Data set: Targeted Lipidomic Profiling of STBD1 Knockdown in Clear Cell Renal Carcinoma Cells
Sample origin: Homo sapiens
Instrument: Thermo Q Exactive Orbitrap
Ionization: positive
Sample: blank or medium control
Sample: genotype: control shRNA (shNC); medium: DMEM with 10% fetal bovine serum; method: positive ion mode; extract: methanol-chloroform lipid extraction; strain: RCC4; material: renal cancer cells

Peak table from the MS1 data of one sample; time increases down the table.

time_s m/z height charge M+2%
87 239.1639 1.9e4 - -
87 488.3949 1.8e4 - -
87 314.2769 1.7e4 - -
88 390.3365 2.8e5 1 -
88 586.4529 2.3e5 1 -
88 630.4791 2.0e5 1 -
88 634.4530 1.5e5 1 -
88 426.3129 1.2e5 1 -
88 530.2884 1.2e5 1 -
88 339.2895 1.1e5 1 -
88 420.3448 9.8e4 - -
88 425.2143 6.8e4 - -
88 528.3090 5.5e4 - -
88 283.1457 5.1e4 - -
88 348.2882 4.4e4 - -
88 383.0706 3.4e4 - -
88 922.6666 3.4e4 - -
88 302.2689 3.3e4 - -
88 441.1889 3.1e4 - -
88 324.2511 2.9e4 - -
88 507.3693 2.6e4 - -
88 308.2946 1.7e4 - -
90 590.4268 1.6e5 - -
90 570.3560 1.2e5 1 -
90 320.2560 1.0e5 1 -
90 298.2741 8.1e4 - -
90 470.8527 3.2e4 - -
90 478.2931 2.6e4 - -
90 551.3958 2.6e4 - -
90 408.3087 1.7e4 - -
92 482.3244 1.8e5 1 -
92 258.2428 9.0e4 1 -
92 336.2297 4.8e4 - -
92 482.3827 4.5e4 - -
92 376.3189 3.5e4 - -
92 493.2930 3.5e4 - -
93 542.4267 2.1e5 1 -
93 448.3378 5.5e4 2 -
93 506.4419 4.3e4 - -
93 342.3368 4.3e4 - -
93 508.3406 3.8e4 - -
93 263.2368 2.7e4 - -
95 512.4161 2.4e5 1 -
95 498.4002 2.3e5 1 -
95 546.4004 1.6e5 1 -
95 484.3977 1.4e5 1 -
95 834.6153 1.4e5 1 -
95 878.6419 6.0e4 1 -
95 338.0925 5.8e4 - -
95 261.1307 3.2e4 - -
95 345.3476 2.9e4 - -
95 357.2615 2.8e4 - -
95 520.4338 2.8e4 - -
95 334.3104 2.1e4 - -
95 558.4483 1.9e4 - -
96 282.2791 2.8e5 1 -
96 462.4153 2.6e5 1 -
96 468.3900 2.3e5 1 -
96 454.3741 1.8e5 1 -
96 790.5895 1.8e5 1 -
96 502.3741 1.4e5 1 -
96 316.2846 1.1e5 - -
96 272.2582 8.1e4 - -
96 390.2978 5.3e4 1 -
96 556.3037 4.4e4 - -
96 310.3104 3.8e4 - -
96 864.6259 2.9e4 - -
98 746.5631 2.8e5 1 16
98 318.3154 1.5e5 - -
98 424.3633 1.2e5 1 -
98 732.5467 1.1e5 - -
98 410.3476 1.0e5 - -
98 458.3477 1.0e5 - -
98 776.5731 8.8e4 1 -
98 546.3557 8.8e4 - -
98 412.3187 6.8e4 - -
98 515.3840 6.3e4 - -
98 350.2665 6.0e4 - -
98 489.4344 5.4e4 - -
98 425.1978 4.6e4 - -
98 714.4938 4.5e4 - -
98 294.8875 4.5e4 - -
100 364.8535 7.3e4 - -
100 349.2945 6.0e4 - -
100 293.2108 5.6e4 - -
100 820.5992 5.6e4 - -
100 380.3371 5.5e4 - -
100 393.3207 4.2e4 - -
100 328.2564 2.7e4 - -
100 440.2163 2.4e4 - -
101 454.2775 2.0e5 - -
101 644.4947 1.7e5 1 -
101 374.3434 1.5e5 - -
101 454.2323 7.4e4 - -
101 584.4735 3.8e4 - -
101 211.1691 3.1e4 - -
103 386.3990 2.9e5 1 -
103 330.3201 2.0e5 - -
103 488.4311 2.0e5 - -
103 688.5208 1.5e5 1 -
103 670.4675 1.4e5 - -
103 470.2517 1.2e5 - -
103 284.3311 9.1e4 - -
103 329.3388 6.7e4 - -
103 365.3555 6.6e4 - -
103 228.2320 6.4e4 - -
103 473.4679 6.3e4 - -
103 350.3051 6.1e4 - -
103 510.4137 5.7e4 - -
103 733.5503 5.3e4 - -
103 216.9226 3.2e4 - -
103 475.2989 2.8e4 - -
105 600.4681 1.7e5 1 -
105 507.2721 8.2e4 - -
105 652.4185 6.1e4 - -
105 255.1952 5.6e4 - -
105 235.2055 4.3e4 - -
106 378.3344 2.3e5 - -
106 556.4423 2.2e5 1 -
106 485.2900 1.8e5 - -
106 523.2459 1.3e5 - -
106 300.3260 8.9e4 - -
106 293.2948 7.6e4 - -
106 607.4585 6.7e4 - -
108 255.2316 6.0e4 - -
108 716.5518 4.5e4 - -
108 270.2423 4.4e4 - -
108 269.2473 3.9e4 - -
109 575.3118 3.9e5 1 -
109 553.2562 3.9e5 1 -
109 589.3277 3.7e5 1 -
109 518.3221 3.4e5 1 -
109 411.1801 2.3e5 1 -
109 569.2304 2.3e5 1 -
109 307.1173 1.4e5 1 -
109 356.3338 1.3e5 - -
109 314.3415 1.2e5 - -
109 613.3521 1.2e5 - -
109 400.3575 8.6e4 - -
109 356.9071 7.8e4 - -
109 511.3890 6.7e4 - -
109 355.8001 6.4e4 - -
109 283.2268 5.3e4 - -
109 272.9694 4.5e4 - -
109 296.3059 4.0e4 - -
111 529.5299 3.4e5 1 -
111 529.3577 2.6e5 - -
111 867.5974 2.2e5 - -
111 529.4412 1.9e5 - -
111 631.6109 1.2e5 1 -
111 470.3502 9.5e4 - -
111 421.3523 9.3e4 - -
111 356.3164 7.6e4 - -
111 551.5119 6.7e4 - -
111 529.3340 6.2e4 - -
111 235.1480 5.7e4 - -
111 242.2113 5.3e4 - -
111 227.1275 5.1e4 - -
111 283.1748 5.0e4 - -
111 265.1797 4.7e4 - -
111 400.3623 4.2e4 - -
111 408.3683 3.0e4 - -
112 562.3167 3.2e5 1 -
112 544.3372 2.8e5 1 -
112 426.3576 2.7e5 1 -
112 619.3664 1.8e5 - -
112 263.1275 1.6e5 - -
112 609.3395 1.4e5 - -
112 671.3389 1.4e5 - -
112 394.3528 1.3e5 - -
112 687.3562 1.1e5 - -
112 454.2928 1.0e5 - -
112 550.3511 9.1e4 - -
112 527.3872 8.2e4 - -
112 635.3361 7.8e4 - -
112 560.3115 7.7e4 - -
112 480.4638 6.4e4 - -
112 429.4053 4.5e4 - -
112 636.3592 3.7e4 - -
112 611.3385 3.6e4 - -
112 502.2900 2.8e4 - -
114 256.2996 3.9e5 1 -
114 480.3087 2.5e5 1 -
114 636.4239 2.1e5 1 -
114 392.2931 1.5e5 1 -
114 408.2872 1.4e5 1 -
114 583.3247 1.3e5 1 -
114 566.3492 1.2e5 - -
114 348.2870 8.4e4 - -
114 352.3078 8.2e4 - -
114 326.3052 7.5e4 - -
114 601.3346 7.5e4 - -
114 228.1957 7.3e4 - -
114 388.3784 6.5e4 - -
114 584.4738 6.5e4 - -
114 658.4053 5.7e4 - -
114 628.4988 5.6e4 - -
114 414.3692 5.4e4 - -
114 287.1403 5.2e4 - -
114 308.2946 4.9e4 - -
114 326.3416 3.2e4 - -
114 262.1790 3.2e4 - -
116 509.3346 2.7e5 1 -
116 486.3463 1.8e5 - -
116 531.3157 1.6e5 1 -
116 344.3158 1.3e5 - -
116 676.3134 1.1e5 1 -
116 508.3036 1.0e5 - -
116 498.3708 8.8e4 - -
116 469.3417 8.2e4 - -
116 341.3049 7.7e4 - -
116 636.4789 5.5e4 - -
116 665.5002 5.4e4 1 -
116 485.5040 5.1e4 - -
116 398.3743 4.9e4 - -
116 593.2873 2.3e4 - -
117 696.3798 3.7e5 1 -
117 700.3141 2.1e5 1 13
117 669.3514 1.6e5 - -
117 390.2768 1.4e5 - -
117 372.3474 1.4e5 1 -
117 396.3586 8.5e4 - -
117 335.2945 7.0e4 - -
117 363.3103 6.9e4 - -
117 380.3370 4.1e4 - -
117 637.3606 3.1e4 - -
117 484.3545 2.8e4 - -
117 231.0780 2.7e4 - -
119 682.3668 3.7e5 1 9
119 344.3523 1.7e5 1 -
119 710.3950 1.2e5 1 -
119 480.3453 1.1e5 1 -
119 526.3147 1.0e5 1 -
119 296.3312 9.6e4 1 -
119 695.3587 8.4e4 - -
119 418.3679 7.5e4 1 -
119 370.3317 7.1e4 - -
119 540.4475 5.1e4 - -
119 581.2432 4.7e4 - -
119 680.3480 4.1e4 - -
119 439.4259 3.3e4 - -
119 411.3948 3.1e4 - -
119 234.1850 2.1e4 - -
119 353.9361 2.0e4 - -
119 297.2061 1.8e4 - -
120 360.3623 1.4e5 - -
120 697.3608 1.3e5 1 -
120 666.0021 5.3e4 - -
120 805.0931 2.6e4 - -
120 341.2671 2.1e4 - -
120 542.2683 2.0e4 - -
120 516.9850 2.0e4 - -
122 668.3478 3.8e5 - -
122 692.4164 9.5e4 1 -
122 282.3155 4.8e4 - -
122 675.3893 4.6e4 1 -
122 319.2844 4.4e4 - -
122 328.3574 3.5e4 - -
122 727.2749 3.4e4 - -
122 760.5587 2.0e4 - -
124 502.3746 1.4e5 - -
124 348.3263 6.9e4 1 -
124 429.4418 6.9e4 - -
124 310.3104 5.4e4 - -
124 473.4686 3.7e4 1 -
124 521.8872 2.5e4 - -
124 370.3682 2.4e4 - -
124 242.2478 2.3e4 - -
124 427.2456 2.2e4 - -
124 679.4187 2.1e4 - -
124 526.4114 1.7e4 - -
124 719.4278 1.6e4 - -
125 510.3563 6.5e4 1 -
125 404.3161 4.9e4 - -
125 327.3735 4.4e4 - -
125 543.3984 3.1e4 - -
125 504.3426 2.9e4 - -
125 286.2741 2.9e4 - -
125 695.3928 2.7e4 - -
125 713.3455 2.5e4 - -
125 280.2637 2.3e4 - -
125 506.3617 2.3e4 - -
125 716.5321 2.2e4 2 -
125 565.4113 1.8e4 - -
127 368.3890 3.7e4 - -
127 396.3472 1.7e4 - -
129 892.6578 4.4e4 1 -
129 666.4349 2.7e4 1 -
129 380.2773 2.7e4 - -
129 460.2821 2.1e4 - -
130 270.3157 4.9e4 - -
130 499.3728 4.9e4 2 -
130 556.3986 2.9e4 - -
132 284.2950 1.9e5 1 -
132 508.3772 1.2e5 1 -
132 490.4471 5.5e4 1 -
132 477.3593 5.0e4 2 -
132 578.4794 2.5e4 - -
132 536.3720 2.1e4 - -
134 464.3144 1.0e5 1 -
134 440.3145 8.4e4 1 -
134 553.2569 7.6e4 1 -
134 569.2310 5.1e4 - -
134 455.3463 4.2e4 2 -
134 385.2933 3.3e4 - -
134 936.6825 2.7e4 - -
134 545.5263 2.0e4 - -
134 366.2982 2.0e4 - -
135 351.3233 1.9e5 - -
135 468.4034 1.4e5 1 -
135 694.5218 7.0e4 2 -
135 862.6290 1.9e4 - -
137 848.6315 7.0e4 1 -
137 650.4401 3.9e4 1 -
139 424.3763 3.6e5 1 4
139 447.2482 1.5e5 1 -
139 407.2559 1.5e5 1 -
139 804.6054 9.5e4 1 15
139 501.4993 5.2e4 1 -
139 378.3347 3.6e4 - -
139 405.2036 2.8e4 - -
139 411.1714 2.8e4 - -
139 629.7956 2.6e4 3 -
139 406.2931 2.5e4 - -
139 767.5684 2.4e4 2 -
139 870.1390 2.4e4 - -
139 425.2664 2.2e4 - -
139 526.3883 2.0e4 - -
140 534.4523 2.0e5 1 -
140 299.2582 1.3e5 1 -
140 323.3421 8.3e4 1 -
140 425.1980 4.3e4 - -
140 676.4555 3.6e4 1 -
140 840.6152 3.3e4 2 -
140 463.2225 3.2e4 - -
140 466.3306 2.9e4 - -
140 634.8019 2.6e4 - -
140 644.8061 2.5e4 - -
140 357.3697 2.4e4 - -
142 370.4045 2.4e5 1 -
142 380.3500 1.8e5 1 -
142 760.5788 1.2e5 1 -
142 716.5529 1.2e5 1 13
142 312.3625 1.1e5 1 -
142 774.5754 5.8e4 - -
142 454.2328 4.2e4 - -
142 745.5556 3.5e4 2 -
142 818.6025 3.1e4 2 -
142 698.5012 2.9e4 1 -
142 600.4451 2.9e4 3 -
142 619.7929 2.8e4 - -
142 668.4901 2.4e4 3 -
142 797.5927 2.0e4 - -
142 395.4056 1.7e4 - -
143 358.3913 7.7e4 1 -
143 300.2898 7.4e4 - -
143 341.3528 7.1e4 1 -
143 358.3496 6.7e4 - -
143 475.3876 5.2e4 - -
143 306.2042 4.8e4 - -
143 678.4944 3.2e4 3 -
143 307.3107 3.2e4 - -
143 268.2272 3.0e4 - -
143 848.1257 2.9e4 - -
143 615.1204 2.7e4 3 -
143 891.6499 2.5e4 - -
143 421.1780 2.5e4 - -
143 294.3155 2.3e4 - -
143 517.4947 2.0e4 - -
143 914.1636 1.8e4 - -
145 435.3948 5.3e4 1 -
145 384.3835 3.5e4 - -
145 358.3382 2.4e4 - -
145 550.4065 2.4e4 2 -
147 439.2136 1.7e5 1 -
147 672.5265 1.2e5 1 -
147 723.5426 1.1e5 2 -
147 313.3578 5.1e4 1 -
147 796.5900 4.1e4 2 -
147 663.8182 2.9e4 3 -
147 898.6587 2.5e4 - -
147 727.5264 2.4e4 - -
147 754.0681 2.4e4 - -
147 238.2165 1.8e4 - -
148 490.4598 2.7e5 1 -
148 408.2935 2.6e5 1 -
148 355.3685 2.5e5 1 -
148 628.5003 1.0e5 1 -
148 430.2755 9.1e4 1 -
148 321.3266 9.0e4 1 -
148 395.4363 5.1e4 - -
148 427.3037 4.4e4 - -
148 245.7333 3.6e4 2 -
148 605.1170 3.0e4 3 -
148 649.1433 3.0e4 3 -
148 328.3576 2.4e4 - -
150 584.4742 1.0e5 1 -
150 371.1016 3.8e4 - -
150 470.2155 2.4e4 - -
152 546.3538 1.1e5 1 -
